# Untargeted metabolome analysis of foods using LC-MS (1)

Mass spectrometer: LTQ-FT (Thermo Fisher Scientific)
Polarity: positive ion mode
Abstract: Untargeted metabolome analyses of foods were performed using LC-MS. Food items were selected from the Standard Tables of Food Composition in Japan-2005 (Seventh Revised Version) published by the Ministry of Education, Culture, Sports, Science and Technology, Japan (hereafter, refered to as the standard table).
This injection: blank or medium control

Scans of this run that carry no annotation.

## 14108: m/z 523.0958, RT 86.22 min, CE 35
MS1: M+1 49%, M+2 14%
176.139: 17 / 249.256: 11 / 296.908: 15 / 322.321: 17 / 341.276: 26 / 415.083: 13 / 417.447: 15 / 430.927: 45 / 473.238: 11 / 475.199: 22 / 487.324: 41 / 489.091: 240 / 491.257: 17 / 504.898: 1000 / 505.682: 13

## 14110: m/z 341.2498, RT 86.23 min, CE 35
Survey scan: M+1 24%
120.889: 16 / 135.150: 29 / 148.962: 12 / 165.166: 12 / 168.997: 10 / 187.122: 23 / 247.147: 65 / 259.189: 12 / 299.273: 21 / 305.379: 14 / 323.233: 1000 / 325.216: 11

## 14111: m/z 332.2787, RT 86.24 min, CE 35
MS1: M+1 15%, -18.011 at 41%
97.102: 45 / 147.026: 65 / 151.014: 67 / 180.809: 119 / 198.926: 152 / 203.042: 56 / 221.207: 175 / 225.252: 86 / 227.187: 108 / 235.133: 42 / 247.164: 68 / 255.254: 43 / 261.137: 471 / 275.037: 86 / 279.266: 445 / 289.077: 62 / 290.935: 188 / 296.048: 100 / 297.202: 541 / 300.991: 213 / 313.885: 498 / 314.730: 1000

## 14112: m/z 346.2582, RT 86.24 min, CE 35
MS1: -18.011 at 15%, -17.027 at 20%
113.096: 101 / 139.129: 299 / 154.875: 144 / 167.024: 172 / 183.018: 130 / 197.215: 164 / 203.054: 154 / 211.216: 319 / 223.189: 119 / 235.060: 125 / 248.872: 157 / 251.254: 260 / 253.261: 190 / 275.184: 467 / 279.324: 792 / 293.268: 589 / 296.992: 146 / 303.812: 101 / 310.336: 1000 / 315.015: 431 / 328.094: 973 / 329.152: 943

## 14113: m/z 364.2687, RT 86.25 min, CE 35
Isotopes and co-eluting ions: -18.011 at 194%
127.060: 79 / 163.200: 147 / 175.093: 133 / 183.143: 172 / 197.155: 331 / 199.015: 157 / 218.954: 123 / 241.302: 190 / 252.174: 460 / 278.097: 75 / 291.296: 94 / 297.076: 203 / 300.353: 93 / 306.378: 161 / 315.183: 206 / 318.132: 95 / 328.164: 82 / 328.994: 209 / 333.144: 429 / 340.776: 140 / 346.157: 1000 / 347.232: 292

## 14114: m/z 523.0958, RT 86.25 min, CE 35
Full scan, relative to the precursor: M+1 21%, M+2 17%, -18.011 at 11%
297.006: 12 / 300.844: 16 / 350.245: 23 / 415.178: 13 / 423.436: 14 / 430.885: 66 / 459.283: 12 / 473.290: 17 / 476.278: 13 / 478.502: 10 / 489.072: 356 / 504.323: 105 / 504.939: 1000 / 505.603: 13 / 507.960: 22

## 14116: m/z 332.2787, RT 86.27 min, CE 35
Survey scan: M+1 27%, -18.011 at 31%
121.139: 95 / 149.100: 73 / 162.888: 85 / 167.025: 147 / 173.081: 144 / 177.010: 165 / 183.231: 65 / 194.980: 104 / 203.948: 96 / 223.285: 223 / 227.198: 142 / 234.909: 159 / 237.279: 155 / 248.208: 139 / 255.311: 78 / 258.261: 127 / 269.333: 61 / 275.102: 65 / 279.300: 401 / 301.158: 230 / 314.019: 1000 / 315.122: 817

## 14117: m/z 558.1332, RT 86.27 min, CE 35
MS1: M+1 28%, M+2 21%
311.253: 41 / 323.257: 63 / 335.209: 46 / 343.196: 58 / 357.175: 102 / 358.829: 58 / 371.126: 49 / 379.352: 134 / 475.992: 31 / 491.651: 29 / 492.286: 27 / 502.022: 47 / 505.489: 55 / 506.999: 267 / 524.881: 1000 / 532.091: 38 / 540.178: 64 / 541.644: 43 / 542.254: 139 / 543.132: 27 / 545.436: 40 / 550.671: 67

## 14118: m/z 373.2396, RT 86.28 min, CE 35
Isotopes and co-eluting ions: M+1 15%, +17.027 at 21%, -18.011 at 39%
116.843: 40 / 121.084: 40 / 135.057: 28 / 146.881: 47 / 172.885: 75 / 215.180: 31 / 243.110: 28 / 265.218: 171 / 271.148: 27 / 279.201: 261 / 281.123: 179 / 284.713: 37 / 311.287: 60 / 319.391: 72 / 323.340: 37 / 336.249: 34 / 337.206: 139 / 341.125: 34 / 342.393: 58 / 355.281: 1000 / 356.385: 42 / 364.261: 98

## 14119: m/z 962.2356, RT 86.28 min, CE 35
877.612: 1000 / 914.500: 480 / 943.133: 437

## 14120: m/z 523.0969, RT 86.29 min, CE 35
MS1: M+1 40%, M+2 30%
276.241: 30 / 351.395: 53 / 360.862: 65 / 377.138: 23 / 389.078: 89 / 430.894: 20 / 432.179: 95 / 443.456: 48 / 446.806: 40 / 448.461: 50 / 452.363: 22 / 460.308: 19 / 465.135: 139 / 466.394: 35 / 474.994: 35 / 475.660: 26 / 477.461: 49 / 481.100: 23 / 489.905: 168 / 505.151: 99 / 505.790: 1000 / 506.785: 175

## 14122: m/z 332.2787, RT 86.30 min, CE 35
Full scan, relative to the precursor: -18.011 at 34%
109.103: 209 / 121.157: 211 / 133.000: 112 / 137.019: 194 / 168.905: 155 / 172.793: 122 / 185.190: 64 / 195.234: 168 / 213.230: 73 / 230.988: 198 / 237.188: 145 / 238.188: 79 / 253.253: 83 / 256.011: 95 / 265.222: 188 / 272.154: 147 / 279.341: 352 / 283.049: 269 / 288.152: 63 / 301.076: 283 / 314.033: 385 / 315.037: 1000

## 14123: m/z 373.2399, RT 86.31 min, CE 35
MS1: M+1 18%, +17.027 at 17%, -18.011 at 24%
146.986: 30 / 172.877: 70 / 179.145: 54 / 211.080: 32 / 215.116: 56 / 241.177: 31 / 243.208: 50 / 265.140: 153 / 279.304: 281 / 281.165: 129 / 295.059: 36 / 297.262: 40 / 324.311: 30 / 327.370: 76 / 332.019: 29 / 337.207: 72 / 339.390: 62 / 342.275: 66 / 355.236: 1000 / 356.254: 86 / 357.064: 32 / 363.850: 37

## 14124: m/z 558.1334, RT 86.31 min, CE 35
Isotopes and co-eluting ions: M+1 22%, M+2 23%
194.894: 29 / 285.142: 73 / 357.981: 79 / 359.156: 110 / 372.950: 60 / 383.323: 75 / 411.228: 72 / 417.408: 108 / 474.540: 54 / 479.478: 46 / 490.906: 32 / 495.078: 33 / 506.782: 216 / 511.150: 33 / 514.166: 52 / 524.628: 1000 / 525.306: 112 / 540.045: 59 / 541.576: 365 / 542.376: 75 / 543.197: 66 / 551.046: 115

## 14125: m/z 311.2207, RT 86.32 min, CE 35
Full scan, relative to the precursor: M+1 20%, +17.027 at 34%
128.965: 16 / 148.949: 13 / 181.136: 20 / 183.016: 17 / 185.072: 21 / 197.211: 43 / 198.911: 13 / 209.116: 23 / 211.087: 42 / 213.175: 19 / 215.269: 13 / 225.183: 43 / 226.959: 25 / 233.202: 19 / 239.207: 26 / 251.176: 24 / 253.064: 41 / 267.044: 18 / 269.860: 31 / 275.229: 116 / 283.319: 30 / 293.215: 1000

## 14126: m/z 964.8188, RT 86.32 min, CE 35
571.410: 1000 / 593.122: 185

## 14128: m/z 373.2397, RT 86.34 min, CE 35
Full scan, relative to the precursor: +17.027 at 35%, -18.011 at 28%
152.981: 43 / 155.031: 19 / 164.831: 15 / 173.042: 60 / 214.995: 32 / 238.958: 22 / 251.258: 18 / 265.243: 104 / 267.088: 20 / 273.127: 53 / 279.083: 143 / 281.026: 191 / 299.274: 24 / 310.933: 29 / 312.847: 38 / 323.381: 19 / 327.246: 33 / 329.869: 25 / 336.726: 35 / 337.368: 108 / 344.940: 14 / 355.300: 1000

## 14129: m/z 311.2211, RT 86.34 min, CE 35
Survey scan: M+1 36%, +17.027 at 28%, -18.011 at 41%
124.942: 13 / 139.093: 25 / 143.128: 24 / 168.948: 12 / 182.980: 20 / 197.068: 42 / 199.184: 13 / 211.128: 13 / 223.991: 16 / 225.026: 33 / 227.119: 27 / 235.200: 13 / 237.260: 14 / 241.114: 18 / 253.188: 61 / 255.228: 35 / 267.189: 23 / 269.313: 12 / 275.261: 220 / 278.991: 13 / 283.281: 15 / 293.231: 1000

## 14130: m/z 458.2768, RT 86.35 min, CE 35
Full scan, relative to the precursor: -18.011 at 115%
205.116: 39 / 235.233: 31 / 257.133: 51 / 265.013: 30 / 282.210: 59 / 292.237: 112 / 313.087: 36 / 325.109: 30 / 336.265: 33 / 387.377: 33 / 391.076: 43 / 398.419: 50 / 400.474: 30 / 409.158: 157 / 411.817: 104 / 412.504: 187 / 414.157: 42 / 417.122: 44 / 427.002: 85 / 440.159: 1000 / 441.188: 208 / 449.355: 56

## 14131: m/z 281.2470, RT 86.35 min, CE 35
95.105: 38 / 122.946: 50 / 138.942: 54 / 147.130: 39 / 155.057: 60 / 161.212: 60 / 162.990: 42 / 165.091: 43 / 175.088: 69 / 181.065: 43 / 189.160: 112 / 199.042: 58 / 205.140: 73 / 207.057: 51 / 217.174: 43 / 223.182: 128 / 239.116: 96 / 245.224: 706 / 246.154: 45 / 263.139: 1000 / 264.854: 95 / 272.338: 63

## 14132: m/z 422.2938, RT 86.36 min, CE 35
161.212: 307 / 162.095: 109 / 169.131: 386 / 197.201: 78 / 226.985: 209 / 246.899: 109 / 250.933: 138 / 265.313: 1000 / 276.216: 124 / 279.220: 111 / 281.265: 634 / 282.946: 140 / 298.219: 261 / 355.082: 184 / 357.305: 534 / 369.065: 73 / 373.395: 239 / 381.068: 94 / 386.763: 209 / 391.072: 724 / 404.359: 874 / 405.087: 240

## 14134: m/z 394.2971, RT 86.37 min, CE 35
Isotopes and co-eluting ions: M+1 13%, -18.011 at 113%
141.858: 70 / 148.984: 151 / 156.950: 95 / 171.081: 157 / 198.834: 55 / 213.120: 112 / 280.149: 212 / 285.341: 105 / 297.206: 63 / 307.333: 76 / 322.303: 111 / 331.267: 45 / 336.296: 342 / 341.366: 472 / 345.089: 323 / 348.202: 168 / 351.747: 84 / 353.286: 285 / 364.098: 44 / 376.242: 981 / 377.248: 1000 / 381.688: 156

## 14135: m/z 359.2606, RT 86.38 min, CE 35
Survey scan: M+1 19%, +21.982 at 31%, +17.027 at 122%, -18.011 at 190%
121.050: 28 / 137.125: 16 / 163.170: 20 / 187.122: 15 / 204.767: 23 / 247.251: 88 / 251.270: 144 / 265.113: 90 / 283.331: 18 / 323.354: 39 / 324.017: 19 / 341.343: 1000

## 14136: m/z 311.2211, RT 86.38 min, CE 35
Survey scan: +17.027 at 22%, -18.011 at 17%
100.997: 12 / 149.183: 23 / 168.980: 19 / 181.007: 17 / 183.051: 48 / 190.895: 13 / 194.831: 26 / 197.234: 28 / 210.972: 45 / 225.208: 18 / 235.205: 13 / 248.095: 13 / 251.228: 20 / 253.146: 104 / 265.210: 40 / 267.271: 34 / 270.248: 31 / 275.280: 125 / 293.095: 1000 / 293.839: 37 / 294.826: 23 / 302.206: 36

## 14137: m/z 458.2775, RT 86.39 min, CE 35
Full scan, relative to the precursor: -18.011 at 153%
166.881: 29 / 200.782: 68 / 279.089: 50 / 286.236: 56 / 296.911: 30 / 311.082: 52 / 347.257: 36 / 355.383: 30 / 367.045: 61 / 376.942: 71 / 381.108: 32 / 404.310: 99 / 410.789: 41 / 412.329: 365 / 413.290: 108 / 414.688: 42 / 417.301: 244 / 423.156: 146 / 427.449: 64 / 440.137: 1000 / 441.194: 643 / 444.214: 48

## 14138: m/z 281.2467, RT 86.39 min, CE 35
96.994: 48 / 107.100: 49 / 126.935: 66 / 147.029: 47 / 149.189: 45 / 163.079: 43 / 176.904: 32 / 183.036: 44 / 185.155: 31 / 199.120: 140 / 205.036: 71 / 211.073: 54 / 217.192: 28 / 223.007: 82 / 225.034: 41 / 235.066: 37 / 237.082: 39 / 245.176: 661 / 249.057: 56 / 263.220: 1000 / 264.103: 36 / 265.204: 41

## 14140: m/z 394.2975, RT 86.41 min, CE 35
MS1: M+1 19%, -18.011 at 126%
142.852: 82 / 172.889: 97 / 198.884: 75 / 223.221: 131 / 234.887: 83 / 284.788: 168 / 292.090: 74 / 303.128: 72 / 310.898: 121 / 315.125: 109 / 330.353: 83 / 331.924: 86 / 338.214: 74 / 339.277: 90 / 341.372: 1000 / 344.900: 107 / 348.231: 197 / 349.114: 171 / 353.416: 102 / 374.032: 107 / 376.406: 529 / 377.297: 387

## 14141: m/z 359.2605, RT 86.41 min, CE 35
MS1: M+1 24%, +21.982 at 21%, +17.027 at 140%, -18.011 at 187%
187.024: 10 / 233.194: 30 / 247.313: 21 / 251.192: 137 / 251.796: 13 / 265.261: 153 / 272.710: 10 / 281.318: 17 / 295.180: 14 / 300.940: 13 / 309.802: 15 / 323.292: 47 / 341.309: 1000 / 342.193: 13

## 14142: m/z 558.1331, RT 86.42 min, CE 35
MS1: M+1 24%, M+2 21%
215.895: 115 / 223.077: 148 / 345.325: 40 / 355.323: 67 / 356.898: 131 / 376.416: 145 / 412.837: 104 / 425.362: 94 / 427.724: 206 / 448.322: 148 / 473.185: 251 / 474.875: 97 / 490.699: 190 / 504.779: 313 / 507.774: 198 / 511.923: 294 / 517.254: 96 / 522.849: 1000 / 537.015: 597 / 539.308: 251 / 540.356: 285

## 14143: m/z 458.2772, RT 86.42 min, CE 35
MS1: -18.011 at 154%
196.207: 133 / 214.203: 450 / 216.054: 184 / 255.189: 247 / 259.016: 99 / 332.302: 463 / 412.125: 438 / 422.410: 270 / 437.915: 406 / 440.162: 1000 / 440.974: 489

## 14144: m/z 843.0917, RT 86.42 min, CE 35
434.177: 453 / 473.357: 548 / 600.421: 1000 / 621.117: 326 / 646.894: 195 / 668.747: 563 / 708.873: 159 / 742.348: 130 / 761.473: 191 / 788.353: 174 / 797.812: 607 / 799.399: 395 / 805.286: 360 / 824.209: 115 / 828.861: 833 / 834.380: 176

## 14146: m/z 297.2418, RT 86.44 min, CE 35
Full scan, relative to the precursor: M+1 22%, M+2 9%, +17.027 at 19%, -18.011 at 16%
179.040: 12 / 182.983: 25 / 197.070: 43 / 207.213: 12 / 211.098: 28 / 221.232: 30 / 225.165: 35 / 227.031: 14 / 237.201: 49 / 239.089: 109 / 251.123: 19 / 261.262: 25 / 279.169: 1000

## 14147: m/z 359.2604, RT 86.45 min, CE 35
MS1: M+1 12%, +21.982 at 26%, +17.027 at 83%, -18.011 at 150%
108.968: 20 / 121.019: 18 / 156.824: 10 / 177.112: 24 / 187.152: 22 / 191.237: 13 / 234.958: 12 / 241.240: 20 / 247.043: 11 / 251.212: 252 / 267.129: 13 / 291.242: 11 / 313.247: 26 / 315.243: 18 / 323.401: 55 / 326.330: 11 / 328.177: 19 / 341.266: 1000 / 349.947: 15

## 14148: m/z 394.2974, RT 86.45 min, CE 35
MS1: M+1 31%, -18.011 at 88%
140.895: 122 / 149.127: 33 / 152.972: 87 / 187.215: 82 / 193.833: 36 / 241.169: 131 / 247.236: 130 / 258.071: 139 / 272.828: 74 / 281.957: 45 / 290.136: 94 / 329.367: 49 / 335.228: 28 / 341.395: 692 / 350.984: 88 / 353.261: 109 / 358.661: 30 / 362.015: 40 / 371.082: 64 / 376.263: 1000 / 377.323: 443 / 384.936: 186

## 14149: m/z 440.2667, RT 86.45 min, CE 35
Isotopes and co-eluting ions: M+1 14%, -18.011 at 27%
156.166: 158 / 165.074: 81 / 181.101: 113 / 225.252: 126 / 231.149: 162 / 233.161: 151 / 239.283: 83 / 257.110: 164 / 304.172: 87 / 339.216: 295 / 348.083: 326 / 351.288: 199 / 353.297: 92 / 387.027: 209 / 394.100: 328 / 395.376: 380 / 403.253: 92 / 404.959: 179 / 413.388: 105 / 422.300: 1000 / 423.496: 433 / 434.853: 467

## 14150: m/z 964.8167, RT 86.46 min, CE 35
319.121: 1000 / 432.257: 745 / 492.267: 338 / 653.577: 875 / 843.051: 741 / 909.473: 938 / 910.380: 305

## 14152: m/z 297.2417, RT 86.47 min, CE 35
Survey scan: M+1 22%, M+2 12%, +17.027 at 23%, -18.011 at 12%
123.064: 17 / 138.863: 22 / 152.999: 18 / 161.086: 12 / 165.128: 27 / 183.167: 16 / 185.222: 17 / 195.046: 12 / 197.032: 81 / 211.137: 42 / 221.262: 16 / 225.129: 33 / 233.164: 29 / 237.275: 64 / 239.203: 96 / 243.182: 30 / 251.241: 13 / 253.115: 14 / 254.996: 18 / 261.325: 16 / 269.219: 14 / 279.193: 1000

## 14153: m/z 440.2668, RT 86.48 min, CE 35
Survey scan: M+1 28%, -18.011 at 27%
136.976: 41 / 144.874: 34 / 172.876: 41 / 179.072: 92 / 187.041: 82 / 199.871: 60 / 213.226: 92 / 225.274: 93 / 270.906: 56 / 353.250: 218 / 357.377: 65 / 371.904: 79 / 378.289: 191 / 380.379: 96 / 381.279: 62 / 383.945: 75 / 386.894: 85 / 398.697: 50 / 404.077: 182 / 419.921: 45 / 422.095: 1000 / 423.210: 182

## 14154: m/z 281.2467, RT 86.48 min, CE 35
94.994: 67 / 109.089: 59 / 114.933: 50 / 119.024: 115 / 123.043: 71 / 139.036: 42 / 169.105: 51 / 182.884: 71 / 185.023: 96 / 189.046: 105 / 197.111: 47 / 198.961: 192 / 206.919: 44 / 221.262: 91 / 223.189: 69 / 225.185: 64 / 227.252: 43 / 234.733: 95 / 239.226: 123 / 239.940: 49 / 250.025: 46 / 263.249: 1000

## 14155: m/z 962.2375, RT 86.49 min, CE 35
553.247: 764 / 701.368: 225 / 904.226: 119 / 935.939: 96 / 943.857: 324 / 944.529: 1000

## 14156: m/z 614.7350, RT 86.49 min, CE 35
247.135: 193 / 267.775: 143 / 368.236: 146 / 370.414: 232 / 417.427: 198 / 418.274: 171 / 427.161: 111 / 432.751: 239 / 525.394: 127 / 526.387: 286 / 547.578: 425 / 556.308: 126 / 557.523: 319 / 561.222: 353 / 571.308: 138 / 573.163: 126 / 578.302: 93 / 579.404: 261 / 594.547: 164 / 595.657: 404 / 596.535: 108 / 597.407: 1000

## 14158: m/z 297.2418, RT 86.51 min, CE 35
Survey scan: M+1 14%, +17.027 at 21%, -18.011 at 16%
120.923: 11 / 137.058: 14 / 139.007: 25 / 153.093: 16 / 169.207: 11 / 182.993: 34 / 184.966: 18 / 193.174: 10 / 197.136: 64 / 199.137: 12 / 211.023: 25 / 213.147: 16 / 225.073: 33 / 227.078: 12 / 239.189: 107 / 243.122: 25 / 251.153: 21 / 255.203: 36 / 257.042: 14 / 261.297: 34 / 279.159: 1000 / 280.328: 13

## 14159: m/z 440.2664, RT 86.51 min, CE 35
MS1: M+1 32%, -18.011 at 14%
165.197: 41 / 202.977: 47 / 227.277: 77 / 277.759: 102 / 288.969: 41 / 296.300: 101 / 308.978: 46 / 310.780: 60 / 333.214: 60 / 346.303: 60 / 353.264: 162 / 387.291: 75 / 391.336: 102 / 394.120: 46 / 399.354: 140 / 404.198: 86 / 405.473: 70 / 409.474: 75 / 420.063: 52 / 422.107: 1000 / 423.020: 289 / 431.945: 53

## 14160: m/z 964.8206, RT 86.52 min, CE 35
388.136: 234 / 487.454: 394 / 564.557: 242 / 596.654: 282 / 826.229: 1000 / 841.187: 418 / 882.792: 167 / 892.186: 578 / 901.840: 160 / 917.332: 178 / 928.863: 299 / 946.237: 410 / 947.487: 125

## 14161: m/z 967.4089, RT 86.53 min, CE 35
490.463: 391 / 609.583: 245 / 903.478: 557 / 921.628: 1000 / 949.784: 162

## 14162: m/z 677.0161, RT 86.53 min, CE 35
519.476: 604 / 557.454: 121 / 619.544: 212 / 625.426: 920 / 627.215: 373 / 640.228: 68 / 641.221: 348 / 646.042: 303 / 658.968: 1000 / 659.778: 555

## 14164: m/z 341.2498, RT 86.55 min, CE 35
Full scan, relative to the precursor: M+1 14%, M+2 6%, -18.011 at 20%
168.884: 12 / 172.953: 11 / 184.970: 27 / 205.840: 12 / 249.255: 27 / 294.242: 24 / 301.353: 24 / 307.321: 22 / 324.717: 117 / 325.362: 1000 / 333.777: 18

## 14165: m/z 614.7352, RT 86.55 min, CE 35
266.184: 70 / 286.101: 40 / 365.435: 136 / 407.087: 82 / 491.693: 59 / 522.913: 136 / 529.607: 59 / 552.991: 44 / 555.121: 231 / 560.207: 109 / 561.425: 73 / 567.973: 68 / 572.597: 73 / 574.334: 1000 / 578.890: 119 / 580.469: 327 / 596.026: 958 / 597.169: 407 / 599.422: 62

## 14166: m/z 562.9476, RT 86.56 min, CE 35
230.848: 188 / 263.161: 305 / 265.321: 168 / 291.128: 164 / 292.990: 565 / 315.219: 316 / 336.067: 260 / 405.231: 218 / 447.050: 235 / 448.123: 292 / 469.853: 157 / 481.983: 609 / 495.404: 228 / 499.386: 200 / 508.461: 149 / 512.975: 230 / 519.619: 170 / 527.363: 390 / 531.055: 258 / 544.508: 1000 / 548.898: 237 / 553.100: 336

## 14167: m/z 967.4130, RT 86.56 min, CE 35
615.251: 335 / 755.668: 499 / 784.712: 653 / 862.862: 481 / 878.561: 1000 / 958.692: 299

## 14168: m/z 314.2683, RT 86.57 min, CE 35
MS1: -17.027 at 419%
175.940: 22 / 188.056: 26 / 197.051: 17 / 232.198: 25 / 256.992: 19 / 272.839: 57 / 278.209: 39 / 279.183: 128 / 283.078: 73 / 296.180: 436 / 297.217: 1000

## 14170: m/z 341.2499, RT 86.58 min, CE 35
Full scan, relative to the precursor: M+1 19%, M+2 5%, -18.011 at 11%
110.145: 13 / 121.073: 20 / 123.101: 14 / 173.102: 15 / 186.900: 25 / 197.087: 19 / 201.211: 32 / 210.875: 40 / 216.997: 21 / 235.015: 11 / 245.021: 38 / 259.053: 17 / 271.222: 14 / 273.079: 18 / 299.738: 16 / 323.330: 1000 / 332.115: 55

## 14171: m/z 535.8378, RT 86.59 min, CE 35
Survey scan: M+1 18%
246.238: 554 / 283.063: 852 / 349.169: 525 / 366.824: 219 / 399.470: 703 / 441.189: 434 / 486.206: 656 / 505.051: 1000

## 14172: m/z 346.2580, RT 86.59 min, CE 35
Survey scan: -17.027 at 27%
122.873: 111 / 163.023: 103 / 169.009: 60 / 191.063: 141 / 197.253: 161 / 211.073: 127 / 221.095: 130 / 223.238: 69 / 227.262: 138 / 235.090: 196 / 251.231: 147 / 275.173: 106 / 293.104: 267 / 297.104: 62 / 300.246: 153 / 304.986: 114 / 310.065: 251 / 310.690: 284 / 311.335: 88 / 315.195: 212 / 328.092: 1000 / 329.011: 463

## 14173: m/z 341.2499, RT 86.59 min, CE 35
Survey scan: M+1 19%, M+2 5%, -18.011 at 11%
123.105: 11 / 150.842: 27 / 178.828: 17 / 199.221: 12 / 222.918: 23 / 247.142: 23 / 249.130: 26 / 294.065: 39 / 297.084: 29 / 301.330: 42 / 307.166: 63 / 312.319: 13 / 315.142: 11 / 323.060: 34 / 324.692: 160 / 325.375: 1000

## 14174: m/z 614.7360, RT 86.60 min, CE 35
236.000: 165 / 341.323: 276 / 351.204: 567 / 398.243: 554 / 402.353: 448 / 458.998: 163 / 487.726: 201 / 489.219: 243 / 519.017: 95 / 525.899: 137 / 565.380: 117 / 567.406: 406 / 570.369: 229 / 572.709: 410 / 575.247: 189 / 578.948: 302 / 581.422: 657 / 590.997: 568 / 595.934: 771 / 596.670: 515 / 597.310: 845 / 606.112: 1000

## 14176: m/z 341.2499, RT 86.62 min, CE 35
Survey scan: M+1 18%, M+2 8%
121.016: 11 / 135.051: 24 / 151.047: 10 / 157.035: 14 / 169.079: 11 / 173.072: 12 / 187.012: 13 / 211.125: 14 / 247.290: 48 / 295.183: 12 / 299.169: 28 / 305.151: 21 / 313.345: 14 / 323.276: 1000

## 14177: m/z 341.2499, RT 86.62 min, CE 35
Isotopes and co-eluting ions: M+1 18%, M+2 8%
123.122: 14 / 136.858: 14 / 145.047: 10 / 175.147: 20 / 185.145: 15 / 189.194: 16 / 193.006: 12 / 211.011: 11 / 234.900: 14 / 247.118: 15 / 273.224: 15 / 279.243: 12 / 281.111: 17 / 289.113: 11 / 296.888: 10 / 299.264: 20 / 301.135: 49 / 306.860: 46 / 325.250: 1000

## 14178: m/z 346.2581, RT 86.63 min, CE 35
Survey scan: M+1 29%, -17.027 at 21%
135.089: 135 / 168.869: 94 / 197.133: 91 / 209.135: 246 / 223.147: 93 / 225.140: 95 / 227.208: 193 / 235.182: 378 / 241.165: 204 / 251.283: 140 / 252.986: 184 / 269.323: 96 / 274.769: 102 / 279.332: 539 / 293.247: 294 / 295.194: 182 / 310.154: 431 / 315.266: 252 / 318.760: 171 / 327.131: 195 / 328.195: 1000 / 329.211: 630

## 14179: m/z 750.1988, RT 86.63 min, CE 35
393.146: 266 / 551.724: 156 / 661.420: 292 / 688.231: 1000 / 713.246: 247 / 718.371: 129 / 731.619: 250

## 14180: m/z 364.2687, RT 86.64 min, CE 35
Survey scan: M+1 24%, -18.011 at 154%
109.027: 178 / 118.982: 129 / 131.006: 118 / 157.100: 253 / 159.080: 170 / 181.040: 152 / 183.031: 170 / 199.100: 132 / 256.197: 203 / 272.947: 389 / 276.797: 124 / 279.258: 279 / 290.137: 128 / 291.882: 120 / 297.141: 243 / 315.036: 159 / 328.144: 320 / 329.070: 315 / 333.337: 166 / 337.040: 219 / 346.109: 785 / 347.262: 1000

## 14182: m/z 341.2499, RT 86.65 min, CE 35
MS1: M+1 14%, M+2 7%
120.997: 27 / 135.072: 14 / 143.085: 12 / 156.877: 12 / 165.106: 13 / 173.050: 11 / 183.152: 13 / 186.981: 22 / 245.225: 18 / 247.174: 80 / 259.246: 14 / 295.134: 14 / 298.916: 15 / 299.876: 12 / 305.312: 48 / 323.259: 1000

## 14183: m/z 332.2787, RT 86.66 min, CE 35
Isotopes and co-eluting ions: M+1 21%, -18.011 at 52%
146.881: 47 / 183.211: 63 / 190.141: 278 / 209.045: 69 / 213.206: 134 / 226.942: 128 / 234.827: 68 / 236.954: 66 / 247.185: 115 / 251.300: 56 / 254.119: 124 / 262.060: 105 / 265.290: 126 / 279.147: 140 / 282.890: 90 / 286.977: 69 / 291.034: 238 / 296.302: 55 / 297.023: 146 / 301.045: 251 / 314.274: 1000 / 315.140: 616
